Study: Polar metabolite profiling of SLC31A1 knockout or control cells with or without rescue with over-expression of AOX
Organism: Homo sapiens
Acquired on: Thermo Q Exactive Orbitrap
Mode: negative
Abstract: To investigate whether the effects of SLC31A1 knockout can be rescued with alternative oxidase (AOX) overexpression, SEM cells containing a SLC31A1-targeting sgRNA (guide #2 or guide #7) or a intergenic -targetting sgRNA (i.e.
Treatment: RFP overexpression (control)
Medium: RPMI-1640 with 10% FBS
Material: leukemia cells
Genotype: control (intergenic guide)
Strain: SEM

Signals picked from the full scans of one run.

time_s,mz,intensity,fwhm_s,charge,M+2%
317,394.987,6.2e6,12,-,-
317,758.972,4.4e6,21,1,-
317,257.876,2.5e6,9,-,-
317,173.007,1.9e6,7,-,-
319,198.015,4.9e6,24,-,-
319,80.965,2.2e6,31,-,-
320,276.016,2.2e6,22,-,-
324,398.967,2.3e6,25,-,-
325,257.993,6.6e6,18,-,-
325,94.981,2.3e6,33,-,-
325,307.003,1.8e6,7,-,-
325,198.002,1.7e6,21,-,-
326,153.993,4.1e6,16,-,-
326,257.869,1.9e6,8,-,-
329,122.991,2.3e7,13,-,-
337,129.019,5.9e6,12,-,-
338,257.954,3.5e6,32,-,-
340,89.024,6.8e6,31,-,-
340,177.041,3.7e6,21,-,-
340,233.031,2.4e6,41,-,-
341,258.089,1.8e6,6,-,-
342,395.036,1.7e6,18,-,-
343,173.009,3.5e6,10,-,-
345,130.087,3.6e6,27,-,-
347,99.009,3.2e6,32,-,-
347,190.036,2.0e6,35,-,-
347,137.105,1.8e6,44,-,-
348,139.989,5.1e6,9,-,-
348,112.988,2.1e6,35,-,-
348,395.000,2.0e6,9,-,-
350,142.999,3.4e6,37,-,-
351,129.019,7.3e6,37,-,-
354,89.024,7.5e6,27,-,-
354,111.009,2.4e6,37,-,-
354,394.931,1.9e6,9,-,-
356,191.020,2.2e6,43,-,-
363,395.000,2.0e6,10,-,-
364,426.938,1.6e7,25,1,14
369,138.002,2.9e6,144,-,-
372,89.024,5.5e6,37,-,-
375,257.967,2.6e6,13,-,-
375,394.931,2.6e6,39,-,-
375,257.995,2.5e6,10,-,-
376,122.991,8.6e6,16,-,-
379,110.991,4.9e6,31,-,-
379,153.992,2.0e6,15,-,-
381,139.989,2.7e6,7,-,-
382,153.992,1.6e6,13,-,-
385,394.755,1.6e6,9,-,-
388,395.947,1.9e6,10,-,-
388,98.743,1.8e6,19,-,-
390,395.000,1.8e6,12,-,-
406,395.021,1.9e6,9,-,-
409,75.009,9.2e6,4,-,-
411,119.035,1.8e7,18,1,-
411,128.035,1.8e7,15,1,-
411,173.009,7.1e6,65,1,-
412,364.992,5.7e7,15,1,8
412,586.994,2.3e6,7,1,11
412,172.025,3.9e6,18,1,-
412,123.999,1.8e6,52,1,-
412,142.999,1.7e6,45,-,-
412,321.002,1.6e6,16,-,-
414,89.024,1.1e7,10,1,-
415,333.019,2.3e6,16,1,-
415,191.020,2.2e7,25,1,-
415,115.004,5.3e6,7,1,-
415,233.031,2.3e6,42,1,-
415,101.024,2.0e6,13,-,-
418,383.048,4.4e6,14,1,4
418,391.034,4.4e6,12,1,-
418,129.019,1.5e7,28,1,1
418,99.009,2.1e6,13,1,-
421,89.024,8.7e6,7,-,-
421,303.036,1.8e6,42,-,-
423,274.000,3.5e6,15,-,-
424,461.075,1.8e6,25,-,-
424,105.019,1.2e7,4,-,-
424,114.056,4.8e6,16,1,-
424,181.992,3.9e6,128,1,-
425,367.007,2.8e6,52,-,-
425,111.009,1.6e6,49,-,-
427,75.009,1.3e7,16,-,-
428,261.062,3.8e7,22,1,-
428,171.030,8.6e6,24,-,-
428,293.052,1.8e6,40,1,-
430,219.032,5.6e6,16,1,5
430,305.033,2.3e6,18,1,-
434,375.075,1.7e6,16,-,-
436,257.031,1.9e6,18,-,-
436,190.094,1.7e6,15,-,-
448,323.063,3.5e6,29,1,-
452,94.981,4.3e6,44,-,-
455,103.004,8.5e6,8,-,-
458,130.015,9.7e6,18,-,-
458,131.035,2.7e6,8,-,-
460,103.004,1.4e7,5,-,-
460,88.004,2.5e6,26,-,-
460,363.038,2.2e6,16,-,-
460,277.038,2.0e6,17,1,3
465,226.997,3.0e6,30,-,-
466,173.009,7.8e6,36,1,-
466,142.999,2.4e6,6,1,-
467,355.052,2.2e6,24,-,-
468,335.043,4.9e7,9,1,2
468,334.047,1.2e7,9,-,-
468,367.070,3.0e6,9,1,-
469,96.970,3.5e6,7,-,-
471,195.051,1.1e7,15,1,1
471,337.059,8.1e6,6,1,-
471,369.014,2.0e6,8,1,-
472,336.062,1.7e6,6,-,-
472,163.025,2.5e8,13,1,1
472,103.004,6.4e7,13,1,1
472,307.048,2.5e7,10,1,2
472,327.058,1.0e7,10,1,2
472,306.052,6.3e6,10,-,-
472,339.075,1.8e6,9,1,-
473,135.024,2.1e6,10,-,-
475,165.041,7.7e7,12,1,1
475,117.019,2.5e6,7,-,-
475,299.062,2.0e6,9,-,-
475,320.999,1.8e6,11,-,-
476,135.030,5.4e8,10,1,1
476,279.053,4.0e7,6,1,-
476,278.057,9.8e6,6,-,-
476,309.064,6.6e6,9,-,-
476,75.009,5.7e6,13,-,-
476,271.067,2.0e6,6,-,-
476,177.041,1.9e6,13,-,-
476,308.067,1.7e6,9,-,-
478,96.970,5.4e6,9,-,-
478,87.009,2.7e6,12,-,-
479,394.966,4.9e7,2,1,7
479,335.043,3.5e7,2,1,-
479,334.047,8.1e6,3,-,-
479,306.986,7.4e6,3,1,11
479,257.982,4.4e6,2,1,17
479,71.014,2.3e6,6,-,-
479,208.986,1.9e6,61,-,-
481,129.019,1.3e7,6,-,-
481,309.047,1.1e7,16,1,4
481,281.052,9.8e6,9,1,2
481,245.043,3.0e6,10,1,-
484,291.036,9.4e6,10,1,-
484,145.014,8.6e8,13,1,1
484,115.004,2.4e7,13,1,1
484,191.020,1.8e7,12,1,-
484,180.991,7.4e6,12,-,-
484,87.009,6.2e6,7,-,-
484,337.042,5.9e6,9,1,2
484,142.999,5.2e6,28,-,-
484,363.038,2.9e6,12,-,-
484,99.009,2.8e6,12,-,-
484,182.988,2.5e6,12,-,-
484,98.967,2.4e6,55,-,-
484,161.009,1.8e6,40,-,-
484,144.007,1.8e6,19,-,-
485,289.038,1.7e6,15,-,-
487,190.036,1.3e7,21,1,-
487,145.021,5.1e6,13,-,-
487,145.008,3.3e6,12,-,-
487,145.022,2.2e6,10,-,-
487,179.056,2.1e6,15,-,-
487,145.060,1.9e6,7,-,-
488,394.966,6.0e7,3,1,8
488,306.986,7.9e6,3,1,8
488,257.982,5.8e6,3,-,-
490,129.019,8.1e6,14,-,-
490,96.970,5.5e6,8,-,-
491,75.009,2.2e6,6,-,-
496,103.004,1.4e7,20,-,-
496,231.051,3.7e6,12,1,-
499,87.009,3.8e6,6,-,-
502,89.024,1.8e6,19,-,-
502,71.014,1.6e6,5,-,-
505,115.004,6.2e6,8,-,-
505,136.034,3.3e6,6,-,-
505,391.089,2.0e6,15,-,-
506,309.064,8.6e6,10,1,-
506,87.009,3.6e6,7,1,-
506,147.030,2.7e6,102,-,-
506,145.009,1.7e6,16,-,-
508,337.059,5.2e6,17,1,-
508,308.068,2.0e6,12,-,-
508,339.075,1.7e7,12,1,3
508,96.970,3.9e6,10,-,-
508,338.078,3.8e6,12,-,-
508,99.009,2.1e6,12,-,-
509,335.063,2.8e6,16,-,-
509,165.041,1.7e8,15,1,1
509,129.019,7.3e6,16,-,-
509,311.062,3.8e6,11,1,-
511,394.967,3.2e7,3,1,10
511,335.045,9.3e6,3,-,-
511,306.987,3.7e6,3,1,8
511,257.982,2.9e6,3,-,-
511,334.048,2.4e6,3,-,-
511,363.039,1.7e6,3,-,-
511,94.981,3.4e6,10,-,-
